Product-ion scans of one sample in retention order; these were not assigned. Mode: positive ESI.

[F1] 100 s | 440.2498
mass	int
63.064	13
84.082	17
121.075	15
126.093	16
141.079	19
147.078	32
160.090	15
172.062	15
194.098	16
197.115	21
227.097	24
228.942	14
229.116	17
244.129	100
246.127	15
260.112	16
262.071	13
270.812	13
277.931	13
281.906	17
336.193	14
440.248	14

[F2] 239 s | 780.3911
mass	int
127.089	8
189.078	8
217.133	17
229.155	28
230.154	8
244.130	12
246.119	9
263.139	9
266.122	8
270.152	9
303.145	10
341.181	16
342.178	11
360.192	9
361.190	9
440.246	10
530.296	9
531.300	10
553.284	8
681.317	10
682.340	8
780.389	100

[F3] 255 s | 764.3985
mass	int
83.102	9
147.075	23
203.106	8
215.142	10
217.130	12
230.112	16
244.128	100
245.132	35
364.184	8
388.261	8
412.206	10
480.268	8
487.255	10
507.258	9
527.297	8
594.789	8
623.339	9
636.316	9
652.662	8
656.326	34
657.322	8
685.180	8

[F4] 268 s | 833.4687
mass	int
215.137	5
227.096	6
244.124	5
245.114	100
246.114	17
247.115	6
360.187	7
444.237	7
455.263	6
486.260	5
508.349	5
583.319	17
584.329	7
727.469	6
739.437	11
810.506	5
820.488	5
821.490	9
827.432	56
828.434	24
829.429	11
831.459	7

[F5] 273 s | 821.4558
mass	int
138.055	9
200.140	12
203.085	8
228.138	13
245.120	14
293.150	9
325.186	11
344.178	21
360.193	100
361.195	29
542.817	8
551.512	9
624.364	11
626.351	10
659.885	9
707.394	17
707.892	23
708.389	13
725.423	28
726.435	9
809.416	15
812.961	9

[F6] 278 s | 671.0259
mass	int
86.094	18
100.932	16
183.149	61
199.107	26
211.143	100
212.145	18
245.112	27
312.185	17
402.734	17
425.213	40
425.709	53
425.758	15
471.780	17
473.273	38
474.277	17
478.266	15
599.335	15
630.353	15
633.336	34
633.666	22
633.998	20
636.005	15

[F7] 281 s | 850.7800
mass	int
115.089	15
183.147	17
198.108	20
228.120	17
245.111	100
246.101	16
246.139	18
412.226	15
453.247	17
523.149	16
572.222	16
607.238	16
607.865	15
622.841	15
653.353	49
662.861	16
675.785	16
688.151	16
696.190	18
752.430	17
814.300	17
835.022	16

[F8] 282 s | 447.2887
mass	int
102.051	13
123.039	9
140.006	9
143.066	13
169.924	11
178.047	10
208.182	9
211.138	12
220.958	12
227.090	11
232.151	11
250.932	10
262.007	10
270.895	10
273.699	9
300.005	10
304.990	9
316.091	11
347.153	11
356.228	11
445.242	12
447.288	100

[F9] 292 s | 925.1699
mass	int
178.029	9
212.155	6
242.147	6
265.143	6
309.113	7
328.145	6
344.180	15
457.280	6
481.309	6
553.230	6
623.304	6
641.737	6
659.698	7
698.380	9
699.374	6
711.921	7
801.155	7
802.478	8
874.720	6
921.308	6
922.006	100
923.018	19

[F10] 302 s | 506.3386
mass	int
84.044	63
93.061	63
98.057	59
149.010	62
175.032	59
175.121	60
179.018	57
277.176	100
283.052	72
303.745	60
325.931	66
341.234	57
341.675	69
342.237	59
347.142	54
359.243	82
385.189	61
385.270	59
413.257	57
415.269	95
500.744	61
506.340	84

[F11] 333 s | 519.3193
mass	int
153.073	9
174.984	11
175.996	11
202.108	23
224.941	9
231.004	11
247.010	9
249.751	10
260.163	100
261.166	34
261.199	10
273.100	9
284.969	9
348.002	9
371.006	8
389.045	10
398.877	9
410.079	8
431.057	9
471.339	10
479.188	9
492.746	11

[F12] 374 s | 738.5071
mass	int
115.036	30
117.997	26
132.994	35
176.062	25
230.047	26
287.902	29
357.339	34
371.233	38
418.131	26
426.838	24
437.189	29
437.284	24
498.497	29
539.068	27
559.135	31
561.977	29
566.861	25
597.805	28
622.022	26
622.300	30
685.244	24
738.507	100

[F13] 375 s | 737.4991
mass	int
130.107	11
140.014	12
169.020	10
184.072	12
232.087	10
238.975	12
239.027	10
316.166	10
344.160	18
400.921	10
437.191	28
438.197	17
468.353	13
494.955	11
499.108	13
523.310	10
542.344	10
565.520	24
611.485	10
647.963	11
699.002	10
737.501	100

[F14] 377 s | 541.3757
mass	int
87.886	4
98.061	4
98.953	3
126.855	3
133.062	3
159.065	4
170.862	3
172.073	3
227.962	3
240.958	3
255.995	4
263.021	3
270.186	52
271.188	12
271.218	4
272.152	3
272.200	100
273.203	12
274.203	7
274.978	3
301.176	4
381.200	4

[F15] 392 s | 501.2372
mass	int
64.007	14
85.055	17
146.823	16
233.142	13
291.065	16
305.344	14
317.140	65
323.160	17
335.153	100
335.206	16
336.156	38
337.158	14
353.164	68
353.240	13
354.172	18
354.965	14
355.160	14
393.111	16
409.190	88
409.252	15
410.194	21
483.284	15

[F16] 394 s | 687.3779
mass	int
225.929	9
270.829	8
287.228	9
335.155	22
336.158	9
353.162	18
354.162	12
376.882	10
388.313	8
409.019	8
409.187	100
410.195	15
411.197	9
413.185	10
413.262	12
457.155	9
499.021	8
550.580	8
553.116	8
562.355	8
593.168	8
647.287	8

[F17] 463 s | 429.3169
mass	int
133.032	9
149.020	8
158.089	11
176.072	9
189.090	8
204.970	7
212.115	8
243.983	9
245.173	7
259.147	11
261.768	12
283.111	7
284.102	6
324.327	7
325.332	8
331.217	9
339.213	6
343.153	9
343.207	7
361.223	7
383.318	7
429.317	100

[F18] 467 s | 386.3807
mass	int
102.088	8
114.925	10
180.113	7
180.177	8
199.803	7
213.118	9
218.056	7
234.190	8
244.154	9
260.127	8
270.312	8
293.290	10
296.204	10
309.677	10
321.924	6
324.014	6
324.240	11
324.325	100
325.331	27
325.752	5
326.328	7
384.422	6

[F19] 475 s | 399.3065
mass	int
79.055	13
111.115	9
172.952	11
183.108	9
216.907	9
225.093	10
241.156	9
282.854	7
285.102	6
289.070	6
291.142	10
302.990	8
311.288	11
379.323	8
397.233	7
399.307	100

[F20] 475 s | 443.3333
mass	int
115.071	8
155.074	12
156.111	13
164.015	7
175.145	9
186.950	11
189.996	5
225.054	8
233.114	6
237.971	7
239.166	7
240.154	10
241.935	7
243.980	9
291.061	6
351.832	7
355.332	7
379.230	10
385.177	10
387.239	9
399.235	8
443.334	100

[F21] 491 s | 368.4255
mass	int
95.084	10
109.068	12
134.103	15
159.065	8
182.876	11
212.144	10
220.045	9
233.066	11
239.120	8
254.984	13
268.262	12
271.228	6
276.105	9
284.297	12
323.224	14
324.327	100
325.330	19
326.333	6
327.228	8
352.265	9
352.396	10
366.373	7

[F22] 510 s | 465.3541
mass	int
121.890	9
132.094	9
132.112	7
137.131	10
164.930	12
184.952	7
186.950	9
192.134	10
198.134	8
212.115	9
249.108	8
257.157	7
302.803	7
314.291	8
353.233	13
355.229	8
359.948	7
368.358	7
383.306	10
388.187	7
402.088	8
465.356	100

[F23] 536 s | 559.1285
mass	int
101.074	13
138.171	10
149.061	9
185.082	10
193.113	10
203.123	12
225.212	9
227.122	9
280.115	11
284.823	10
312.302	9
337.144	11
356.140	11
357.068	15
360.188	9
391.318	10
413.275	12
424.932	11
428.234	9
432.126	12
449.205	11
559.129	100

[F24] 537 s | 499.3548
mass	int
87.064	12
100.888	12
107.047	10
122.039	13
177.070	9
189.013	10
254.146	10
256.258	14
261.137	9
281.164	11
286.826	9
300.944	11
303.827	9
311.252	9
334.321	9
335.154	8
335.210	16
336.217	10
412.320	12
421.257	9
442.289	14
499.352	100

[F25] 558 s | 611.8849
mass	int
87.044	49
88.050	21
96.090	24
150.131	20
162.904	20
164.953	20
182.197	20
191.869	21
204.125	25
243.281	22
326.308	24
330.241	26
359.966	22
369.132	21
434.232	23
440.727	20
542.000	26
577.499	20
591.382	22
596.467	21
609.342	33
611.887	100

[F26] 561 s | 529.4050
mass	int
91.070	15
113.095	14
150.099	10
159.118	16
162.045	9
165.053	10
171.138	14
185.080	28
192.098	12
209.091	9
227.199	11
244.850	17
284.260	10
299.157	11
329.115	12
329.245	15
348.997	10
389.070	13
415.346	11
470.326	11
473.366	10
529.404	100

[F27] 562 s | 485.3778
mass	int
95.049	14
121.101	13
142.901	10
176.060	14
184.887	11
207.138	9
233.770	16
302.799	13
303.793	11
319.980	11
324.949	12
369.136	8
371.164	8
415.820	10
417.309	8
426.410	12
428.185	9
447.266	8
483.309	10
483.379	8
483.698	13
485.385	100

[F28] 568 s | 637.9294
mass	int
87.046	100
117.090	30
131.063	30
145.081	28
149.093	30
160.110	29
172.117	29
174.123	32
200.120	35
203.127	48
229.145	30
262.174	45
287.182	32
316.214	35
319.211	35
379.970	29
409.022	29
440.724	29
463.282	29
596.279	35
635.371	40
636.399	52

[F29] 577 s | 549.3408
mass	int
114.057	44
123.091	35
137.063	57
165.057	100
166.061	34
181.050	34
183.069	98
184.064	34
207.213	32
232.914	35
248.130	37
295.193	48
376.189	60
377.188	97
437.211	55
444.354	36
465.309	34
489.314	88
509.272	33
546.380	32
547.375	43
549.338	86

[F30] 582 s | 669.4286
mass	int
87.046	30
115.079	20
117.089	20
132.101	43
145.097	15
157.121	26
161.113	15
200.123	16
229.139	34
258.164	37
261.163	21
287.693	15
329.225	21
338.168	17
391.283	17
410.330	16
473.405	18
607.349	16
610.405	23
649.394	16
666.465	18
669.426	100

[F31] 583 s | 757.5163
mass	int
97.075	9
117.091	17
132.103	10
165.106	12
175.131	13
184.076	11
186.124	31
195.004	13
200.135	10
233.175	18
244.165	18
272.174	10
273.183	22
280.151	13
291.216	11
345.736	10
429.296	10
437.260	10
622.430	10
698.560	10
755.524	12
757.513	100

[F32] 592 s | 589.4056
mass	int
158.129	10
191.110	12
194.134	10
197.116	18
199.081	11
199.130	100
200.131	23
215.128	9
235.134	10
262.138	20
286.143	13
295.223	9
301.133	10
309.921	9
310.307	9
329.292	10
350.175	9
353.366	9
406.228	11
413.261	15
413.343	9
414.268	13

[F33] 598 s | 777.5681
mass	int
86.099	15
115.076	16
117.090	16
175.134	13
186.124	30
287.164	12
288.192	12
291.224	14
295.124	12
336.211	12
345.131	13
390.839	15
429.276	12
446.720	12
467.296	12
537.485	11
539.907	16
545.395	13
714.030	12
737.520	12
774.427	16
777.570	100

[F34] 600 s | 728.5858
mass	int
87.046	22
100.121	11
127.148	16
133.086	20
134.020	12
164.011	12
203.127	16
221.139	10
276.161	10
337.105	13
343.338	10
361.212	11
389.245	10
390.953	10
423.267	11
497.346	10
591.522	14
671.197	11
685.435	100
686.440	50
687.449	15
698.440	10

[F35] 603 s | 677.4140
mass	int
126.095	13
133.090	13
140.066	14
151.146	13
184.072	16
195.096	18
225.224	14
239.095	19
288.685	13
368.221	14
379.212	14
496.281	14
535.471	21
536.071	13
565.312	13
619.404	16
663.451	14
672.672	17
674.455	32
675.464	23
675.536	17
677.410	100

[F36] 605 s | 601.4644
mass	int
83.052	7
115.074	6
177.126	6
189.128	6
192.065	6
208.138	6
215.091	6
218.973	5
223.878	6
242.278	5
252.132	6
259.131	6
329.244	6
332.318	6
363.301	6
421.250	9
470.201	7
527.973	7
576.380	7
598.402	7
598.436	6
601.463	100

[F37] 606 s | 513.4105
mass	int
104.994	3
122.958	3
158.962	4
256.262	3
257.265	4
275.932	3
338.331	3
342.185	3
351.179	3
375.322	3
377.355	3
443.317	3
445.439	3
447.930	3
469.311	4
469.571	3
471.088	4
489.371	3
497.452	4
510.339	4
510.835	5
513.412	100

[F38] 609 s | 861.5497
mass	int
149.062	10
415.173	78
416.179	31
471.238	65
472.238	23
527.300	100
528.304	18
563.221	19
564.224	17
581.234	40
582.236	11
583.248	10
583.354	12
619.289	14
637.295	31
638.304	13
675.350	28
676.356	13
693.366	14
731.418	12
800.530	9
861.547	28

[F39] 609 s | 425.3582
mass	int
137.098	4
165.160	5
181.053	5
195.129	4
237.150	4
288.809	5
313.910	3
324.325	3
340.694	2
357.241	4
361.151	2
370.799	3
380.392	5
382.256	3
386.043	3
396.162	4
421.665	3
423.349	4
425.359	100

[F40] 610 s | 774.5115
mass	int
89.070	9
95.107	8
115.078	15
157.096	8
175.136	12
233.187	9
302.205	8
306.168	9
334.166	24
351.176	9
370.180	12
371.091	8
578.525	8
603.362	8
603.489	9
632.951	9
662.389	10
714.492	10
715.483	12
771.513	14
772.492	25
774.511	100

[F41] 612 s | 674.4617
mass	int
207.140	14
227.130	12
233.168	16
293.178	12
294.132	100
295.140	20
335.216	26
379.734	11
391.282	18
392.284	13
407.231	12
417.313	15
421.184	11
421.254	16
477.320	22
495.739	12
502.314	14
533.382	14
535.474	15
641.014	11
671.464	26
674.459	87

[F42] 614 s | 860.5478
mass	int
109.104	11
134.071	12
164.061	10
186.122	11
200.115	10
242.854	11
271.254	10
287.187	11
341.227	10
343.132	10
385.064	10
415.174	15
436.320	10
471.260	10
516.322	11
551.414	10
601.095	10
731.408	10
856.589	15
858.164	12
858.530	17
860.546	100

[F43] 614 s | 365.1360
mass	int
123.082	64
123.118	100
140.907	68
149.020	50
169.926	62
176.062	45
179.103	59
199.966	46
208.015	34
217.130	46
217.819	71
227.174	89
262.135	42
276.168	46
305.146	61
321.147	79
363.160	55

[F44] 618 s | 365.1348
mass	int
90.975	59
95.084	71
107.080	80
109.104	93
162.050	100
167.069	78
184.172	46
201.199	49
218.861	84
233.190	41
259.092	65
273.859	58
280.149	57
281.058	62
284.843	71
302.968	45
324.332	58
345.181	77
349.152	61
363.323	41

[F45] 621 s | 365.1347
mass	int
109.094	50
116.109	82
123.115	79
130.155	59
141.174	67
156.176	83
166.161	100
175.032	49
195.989	96
279.212	34
285.297	59
301.076	74
307.310	55
349.317	55
363.161	55

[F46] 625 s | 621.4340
mass	int
173.012	12
177.112	18
184.890	13
233.178	13
235.125	13
242.841	12
255.175	18
283.041	13
337.951	13
343.170	15
363.198	13
377.189	15
410.997	15
413.961	14
456.197	16
464.318	15
560.534	13
581.366	15
617.912	16
619.364	100
619.431	29
621.430	68

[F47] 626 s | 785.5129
mass	int
145.083	31
156.091	36
175.132	56
176.138	29
186.125	74
195.010	37
200.120	33
240.832	32
258.178	32
273.190	30
354.982	32
374.741	34
381.238	35
393.724	31
481.802	30
552.375	29
576.412	41
727.520	48
783.041	29
783.535	61
783.847	33
785.520	100

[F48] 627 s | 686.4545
mass	int
100.083	14
108.090	15
109.097	17
117.089	14
145.088	16
200.121	23
247.829	19
250.792	16
258.162	15
316.217	16
472.310	15
549.484	80
644.429	18
667.241	16
683.423	16
683.498	41
683.568	19
683.930	27
684.439	15
684.494	43
684.944	24
686.457	100

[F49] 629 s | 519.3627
mass	int
84.045	15
95.087	14
109.101	18
123.077	14
162.042	17
185.087	14
242.937	15
260.155	14
309.106	17
309.151	15
354.136	15
361.109	17
363.170	25
363.285	17
389.260	14
407.239	27
410.240	14
471.295	17
516.427	20
517.326	24
517.381	28
519.362	100

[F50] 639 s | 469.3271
mass	int
83.082	82
121.101	57
158.096	65
172.122	74
184.883	67
186.095	77
206.192	60
224.946	58
233.910	54
242.965	70
311.093	59
335.238	57
367.217	58
371.163	67
372.194	61
379.102	57
379.292	72
429.037	72
431.395	58
466.367	69
467.536	53
469.324	100

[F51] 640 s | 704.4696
mass	int
103.050	11
115.078	14
135.122	11
157.120	19
175.142	13
177.115	15
206.140	16
215.165	15
244.159	11
258.159	12
264.185	12
283.891	13
295.113	13
314.216	12
321.314	12
371.155	18
663.451	26
686.532	12
701.502	100
702.509	60
702.706	18
704.461	24

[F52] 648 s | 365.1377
mass	int
95.117	55
115.051	59
144.142	52
165.987	100
167.115	59
184.175	52
233.185	49
304.150	70
363.169	56
363.317	56

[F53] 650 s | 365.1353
mass	int
107.047	62
108.932	33
111.083	60
126.133	66
128.146	60
134.859	42
149.130	53
162.048	56
184.191	40
199.126	58
221.108	65
264.131	100
270.704	44
274.136	53
284.293	58
338.116	61
339.155	42
363.146	36
363.326	46

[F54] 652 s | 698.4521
mass	int
151.041	67
186.125	81
200.121	68
218.935	81
226.949	60
235.165	61
243.949	70
279.209	74
281.289	63
319.216	100
359.202	73
390.902	78
392.933	75
467.214	61
549.492	63
565.564	64
607.143	63
626.397	63
631.517	90
695.297	64
695.460	60
698.451	88

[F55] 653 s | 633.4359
mass	int
101.058	5
133.090	6
147.976	5
203.127	5
241.067	6
243.946	6
307.098	7
347.295	5
396.658	5
419.669	6
467.215	8
521.302	23
522.308	8
523.331	10
524.329	8
534.384	5
539.409	6
556.248	6
559.290	6
577.379	7
631.406	13
633.432	100

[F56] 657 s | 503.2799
mass	int
125.132	17
135.006	12
174.052	14
183.064	14
184.890	13
188.906	13
195.096	13
229.103	12
232.131	18
233.187	12
247.203	14
298.057	13
371.158	11
399.239	18
403.227	21
411.307	12
437.186	13
445.241	13
457.275	23
501.390	20
501.426	13
503.281	100

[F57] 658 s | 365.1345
mass	int
76.999	42
97.067	91
111.116	83
117.085	81
124.076	94
158.960	59
160.032	68
161.941	97
162.050	100
162.995	72
164.180	43
169.117	97
184.212	45
194.133	57
226.954	70
234.107	58
242.249	49
256.261	42
282.175	45
290.992	41
339.341	70
349.330	41

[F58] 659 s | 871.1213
mass	int
112.998	32
117.091	82
175.131	70
185.112	76
186.124	89
203.138	38
215.142	100
244.169	66
258.169	32
273.183	61
291.221	33
316.709	40
330.740	48
332.224	36
359.733	36
483.100	36
534.365	34
545.371	66
553.382	34
795.533	50
868.578	38
871.117	38

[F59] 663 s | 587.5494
mass	int
97.063	8
120.994	8
184.885	8
185.886	8
186.117	8
212.153	7
226.953	8
230.135	7
250.909	8
281.015	10
372.164	8
409.275	7
415.063	7
451.721	7
459.401	7
483.415	9
489.918	8
517.723	9
584.883	13
585.396	8
585.511	10
587.550	100

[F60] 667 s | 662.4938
mass	int
101.098	17
242.281	15
247.119	15
283.258	15
295.226	16
295.947	16
309.288	20
330.212	16
354.327	15
371.749	17
391.349	17
406.949	17
420.302	22
421.302	15
510.567	38
523.468	31
550.378	31
551.318	25
586.214	18
592.555	16
660.448	16
662.492	100

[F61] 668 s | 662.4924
mass	int
99.071	14
106.965	14
158.962	14
184.979	15
192.128	15
205.787	14
216.921	18
227.131	15
311.294	15
505.387	15
523.477	42
549.491	14
550.367	16
551.366	18
591.493	18
618.395	18
621.395	16
635.162	14
654.023	15
660.475	14
660.516	18
662.492	100

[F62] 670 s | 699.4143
mass	int
99.087	6
163.077	5
174.181	5
175.108	5
184.887	5
186.125	5
217.112	5
226.958	6
234.175	5
255.162	5
310.303	5
377.830	6
381.394	5
464.704	4
498.305	5
546.463	5
561.953	5
562.405	5
563.390	5
675.431	5
696.450	5
699.413	100

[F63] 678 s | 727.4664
mass	int
87.045	31
116.109	25
166.099	37
200.124	26
203.130	26
210.987	27
214.155	26
226.956	38
258.169	37
287.915	26
294.128	46
295.139	27
503.301	28
514.575	29
558.955	30
588.533	27
678.961	26
681.474	26
685.429	100
686.441	50
724.530	28
727.468	70

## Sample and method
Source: Pseudomonas aeruginosa
Instrument: maXis
Preparation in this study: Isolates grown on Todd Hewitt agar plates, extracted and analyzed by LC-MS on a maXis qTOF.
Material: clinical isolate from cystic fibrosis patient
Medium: Todd Hewitt agar
Data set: CF Strains Todd Hewitt Agar
Repository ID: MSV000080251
